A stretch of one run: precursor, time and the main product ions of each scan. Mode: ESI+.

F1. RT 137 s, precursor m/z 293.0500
159.994	10
197.010	39
215.014	100
242.998	17
260.989	94
275.005	57

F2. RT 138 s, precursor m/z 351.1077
89.054	4
99.059	3
117.034	5
123.123	4
144.034	11
155.160	3
157.026	4
163.166	7
164.069	10
167.064	6
171.191	27
172.148	11
179.044	4
193.113	9
210.158	52
211.094	43
218.112	13
219.106	37
231.201	4
245.112	10
253.314	4
278.163	4
292.904	60
293.993	4
303.131	9
304.296	19
305.289	23
307.088	5
309.030	17
315.245	10
319.088	10
331.202	13
332.347	38
333.249	100
334.210	9
335.083	5

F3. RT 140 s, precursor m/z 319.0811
85.004	4
149.036	6
186.027	4
207.091	4
245.088	5
259.165	12
261.173	4
273.333	6
283.204	3
287.293	6
291.229	4
300.216	5
302.134	100

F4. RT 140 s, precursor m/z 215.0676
71.066	8
83.027	18
96.939	8
101.003	24
119.000	100
164.987	12
182.986	3
197.023	3

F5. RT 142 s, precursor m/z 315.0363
219.096	6
254.299	5
282.999	100
283.789	4
287.108	7
297.159	11

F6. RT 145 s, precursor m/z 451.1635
331.125	4
387.150	44
395.091	100
433.109	37

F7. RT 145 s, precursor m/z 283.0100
88.991	69
132.986	100
177.008	79
195.057	19
221.133	13
239.210	19
241.168	3
255.224	4
265.166	25
266.207	3

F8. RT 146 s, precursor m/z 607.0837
277.130	16
309.121	100
315.037	66
321.121	22

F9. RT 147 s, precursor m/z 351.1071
100.117	3
143.102	6
163.033	3
170.152	26
171.116	78
172.005	37
191.061	32
193.028	83
210.095	68
211.161	100
218.116	37
230.266	14
236.113	20
237.278	6
239.025	6
245.250	4
252.267	7
255.097	5
259.974	49
261.052	23
262.157	29
291.298	8
293.116	83
303.261	8
304.315	32
305.279	11
309.058	75
319.063	22
332.272	55
334.299	71

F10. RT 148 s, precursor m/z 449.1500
260.992	4
337.024	33
393.086	100
449.147	15

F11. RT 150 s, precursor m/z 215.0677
71.032	6
83.029	20
96.981	10
100.998	26
118.976	100
137.050	4
164.949	12
197.001	4

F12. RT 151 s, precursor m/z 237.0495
104.046	21
109.100	4
118.902	23
150.124	3
177.102	6
178.886	3
191.186	3
204.998	100

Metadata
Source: Homo sapiens
Instrument: LTQ Velos ETD
Sample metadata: material: blood plasma; method: LC-MS/MS lipidomics, positive mode; clinical group: undiagnosed disease network participant (proband or relative)
Dataset: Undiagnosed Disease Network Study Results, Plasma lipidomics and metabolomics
